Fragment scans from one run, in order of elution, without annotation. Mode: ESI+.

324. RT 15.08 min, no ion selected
815.900 : 114
814.800 : 278
813.800 : 374
789.800 : 387
788.800 : 999
787.800 : 102
787.000 : 190
775.800 : 71
774.900 : 192
773.700 : 82
772.800 : 166
762.700 : 63
761.800 : 104
760.800 : 160
748.700 : 102
746.800 : 185
732.500 : 64
720.700 : 55

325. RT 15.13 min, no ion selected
816.000 : 208
814.700 : 705
813.900 : 999
791.000 : 76
789.800 : 263
788.800 : 462
787.700 : 189
786.700 : 168
775.800 : 91
774.800 : 144
773.100 : 72
772.500 : 94
761.900 : 138
760.700 : 253
748.700 : 112
747.700 : 90
746.700 : 157
732.500 : 78

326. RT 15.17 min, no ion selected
816.900 : 32
816.000 : 212
815.000 : 379
813.900 : 999
789.800 : 124
788.900 : 231
787.800 : 82
786.900 : 71
775.800 : 64
774.800 : 123
772.600 : 60
760.700 : 115
753.900 : 43
749.800 : 26
748.700 : 74
747.700 : 43
746.800 : 110
734.800 : 26

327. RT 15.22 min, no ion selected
816.700 : 42
815.900 : 158
815.000 : 695
814.000 : 999
790.900 : 25
789.900 : 42
788.700 : 215
787.700 : 151
786.900 : 62
775.900 : 63
774.900 : 53
772.900 : 62
762.800 : 33
761.800 : 42
760.800 : 80
748.700 : 56
747.800 : 36
746.800 : 43

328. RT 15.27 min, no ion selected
816.900 : 34
816.000 : 89
814.800 : 610
813.900 : 999
790.000 : 56
788.800 : 282
787.900 : 195
786.700 : 39
775.900 : 49
774.800 : 74
772.800 : 27
761.800 : 26
760.800 : 65
749.000 : 25
747.900 : 21
746.600 : 33

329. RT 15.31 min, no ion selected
817.000 : 25
816.000 : 111
814.800 : 298
814.000 : 999
789.900 : 97
788.800 : 160
787.900 : 163
786.700 : 45
776.000 : 27
774.800 : 62
760.500 : 27
746.700 : 26

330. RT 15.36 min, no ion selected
842.600 : 38
839.800 : 26
817.900 : 21
816.900 : 51
816.000 : 116
814.800 : 827
813.900 : 999
789.800 : 95
788.900 : 275
787.800 : 416
786.700 : 37
775.700 : 42
775.000 : 78
772.900 : 29
761.800 : 44
760.700 : 78
748.600 : 28
746.800 : 44

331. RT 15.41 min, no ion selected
843.000 : 25
816.900 : 48
815.900 : 76
815.000 : 281
813.900 : 999
791.000 : 32
789.700 : 86
788.800 : 176
787.900 : 314
786.800 : 43
776.000 : 36
774.900 : 54
772.900 : 24
761.800 : 26
760.700 : 46
749.000 : 24
746.900 : 28

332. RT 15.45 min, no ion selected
842.900 : 35
839.800 : 29
817.800 : 31
816.900 : 76
815.900 : 126
814.700 : 497
813.900 : 999
791.000 : 29
790.000 : 79
789.000 : 245
787.800 : 384
786.900 : 32
774.700 : 131
761.900 : 41
760.800 : 105
748.900 : 45
748.500 : 41
746.900 : 56

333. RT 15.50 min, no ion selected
843.000 : 63
842.600 : 43
817.900 : 54
816.800 : 87
815.900 : 93
814.800 : 439
813.900 : 999
790.800 : 77
789.900 : 213
788.900 : 317
787.900 : 474
786.900 : 88
775.600 : 44
774.800 : 137
763.000 : 42
761.900 : 77
760.800 : 160
746.800 : 62

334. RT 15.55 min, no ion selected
840.900 : 38
840.000 : 35
817.800 : 56
816.900 : 96
815.900 : 146
814.900 : 505
813.800 : 999
790.800 : 76
790.000 : 75
788.900 : 296
787.900 : 506
786.800 : 104
775.900 : 37
774.900 : 118
761.700 : 66
760.800 : 115
748.700 : 44
746.800 : 67

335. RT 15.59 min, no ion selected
842.800 : 48
840.000 : 51
817.600 : 67
817.000 : 141
816.000 : 150
814.900 : 360
814.000 : 999
789.600 : 73
788.900 : 404
788.000 : 258
786.700 : 119
775.700 : 62
774.800 : 151
762.900 : 35
761.500 : 32
760.800 : 77
749.000 : 44
746.900 : 75

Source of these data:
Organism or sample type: Homo sapiens
Sample: strain: hMEC FL2; material: mammary epithelial stem-like cells; method: P184 scan
Project: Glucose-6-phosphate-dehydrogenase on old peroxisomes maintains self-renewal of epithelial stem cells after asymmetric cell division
